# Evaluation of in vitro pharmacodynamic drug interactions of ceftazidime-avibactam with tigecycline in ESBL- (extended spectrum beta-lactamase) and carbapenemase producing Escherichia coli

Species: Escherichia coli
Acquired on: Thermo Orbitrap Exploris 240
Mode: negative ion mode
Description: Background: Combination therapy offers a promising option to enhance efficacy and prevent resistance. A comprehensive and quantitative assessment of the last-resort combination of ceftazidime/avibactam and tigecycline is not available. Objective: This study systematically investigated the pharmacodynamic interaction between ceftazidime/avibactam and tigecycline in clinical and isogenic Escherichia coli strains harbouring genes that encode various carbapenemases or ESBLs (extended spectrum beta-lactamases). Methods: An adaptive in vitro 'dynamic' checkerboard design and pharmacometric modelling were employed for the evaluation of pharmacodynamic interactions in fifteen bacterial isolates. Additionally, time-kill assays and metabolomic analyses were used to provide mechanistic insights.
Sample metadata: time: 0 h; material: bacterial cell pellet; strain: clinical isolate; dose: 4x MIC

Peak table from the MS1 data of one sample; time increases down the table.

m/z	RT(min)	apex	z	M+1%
164.072	7.59	8.8e4	-	-
440.992	7.59	8.3e4	-	-
257.925	7.60	1.7e5	-	-
217.020	7.61	1.0e5	-	-
134.895	7.62	1.1e6	-	-
173.831	7.62	3.6e5	-	-
171.834	7.62	3.6e5	-	-
209.934	7.62	2.8e5	-	-
288.909	7.62	2.3e5	-	-
146.046	7.62	1.0e5	-	-
235.974	7.62	9.4e4	-	-
171.103	7.62	9.3e4	-	-
211.932	7.62	8.2e4	-	-
166.835	7.63	7.1e5	-	-
166.837	7.63	4.6e5	-	-
136.863	7.63	1.6e5	-	-
265.075	7.63	1.5e5	-	-
116.973	7.63	1.4e5	-	-
119.947	7.63	1.0e5	-	-
224.040	7.64	2.8e5	-	-
223.044	7.64	8.7e4	-	-
302.018	7.64	8.3e4	-	-
212.929	7.64	8.2e4	-	-
156.043	7.65	1.4e6	1	5
269.212	7.65	2.0e5	-	-
194.906	7.65	1.9e5	-	-
156.991	7.65	1.7e5	-	-
101.025	7.65	1.3e5	-	-
297.244	7.65	1.1e5	-	-
201.026	7.66	7.7e5	1	13
141.017	7.66	7.2e5	1	4
217.003	7.66	5.3e5	-	-
173.831	7.66	3.8e5	-	-
209.949	7.67	1.0e6	1	13
164.836	7.67	8.5e5	-	-
159.906	7.67	7.5e5	1	8
255.822	7.67	4.4e5	-	-
192.959	7.67	1.9e5	-	-
259.816	7.67	1.7e5	-	-
186.925	7.67	1.3e5	-	-
179.956	7.67	1.3e5	-	-
249.126	7.67	9.4e4	-	-
156.044	7.68	1.6e6	1	4
61.018	7.68	1.6e6	-	-
257.819	7.68	5.0e5	-	-
219.845	7.68	9.8e4	-	-
60.017	7.69	2.0e6	-	-
180.088	7.69	1.7e5	-	-
203.023	7.69	1.2e5	-	-
115.040	7.69	1.0e5	-	-
500.658	7.69	8.5e4	2	70
61.018	7.74	1.3e6	-	-
311.912	7.75	1.2e5	-	-
60.017	7.79	6.7e5	-	-
83.025	7.81	5.9e5	-	-
116.035	7.81	4.2e5	1	14
173.082	7.81	3.7e5	-	-
99.009	7.81	1.4e5	-	-
142.973	7.81	1.4e5	-	-
195.976	7.81	9.9e4	-	-
133.052	7.82	6.7e5	-	-
131.035	7.82	5.0e5	1	7
70.946	7.82	2.6e5	-	-
72.943	7.82	2.1e5	-	-
140.976	7.82	1.3e5	-	-
73.030	7.83	8.9e5	1	3
187.098	7.83	4.4e5	-	-
145.051	7.83	4.1e5	-	-
121.033	7.83	2.1e5	-	-
215.129	7.83	1.2e5	-	-
115.004	7.83	9.0e4	-	-
143.035	7.83	8.2e4	-	-
159.066	7.84	2.2e5	1	10
201.113	7.85	1.5e5	1	13
129.033	7.85	9.9e4	-	-
147.068	7.85	9.1e4	-	-
88.004	7.86	2.6e5	-	-
129.019	7.86	1.0e5	-	-
119.024	7.86	8.0e4	-	-
133.052	7.87	6.3e5	-	-
112.986	7.87	3.6e5	-	-
105.019	7.87	2.3e5	-	-
151.026	7.87	1.4e5	-	-
102.020	7.88	1.5e5	1	13
119.035	7.89	8.2e4	-	-
198.087	7.89	8.0e4	-	-
157.908	7.90	6.9e5	-	-
128.892	7.91	1.4e6	-	-
134.884	7.92	1.1e5	-	-
73.030	7.93	6.7e5	-	-
276.932	7.94	3.5e5	-	-
130.889	7.95	2.1e6	-	-
128.892	7.95	2.0e6	-	-
92.928	7.95	1.1e6	-	-
94.925	7.95	7.7e5	-	-
330.919	7.95	6.9e5	1	26
312.909	7.95	4.7e5	1	24
329.923	7.95	1.6e5	-	-
259.921	7.95	9.1e4	-	-
276.978	7.96	2.5e5	1	21
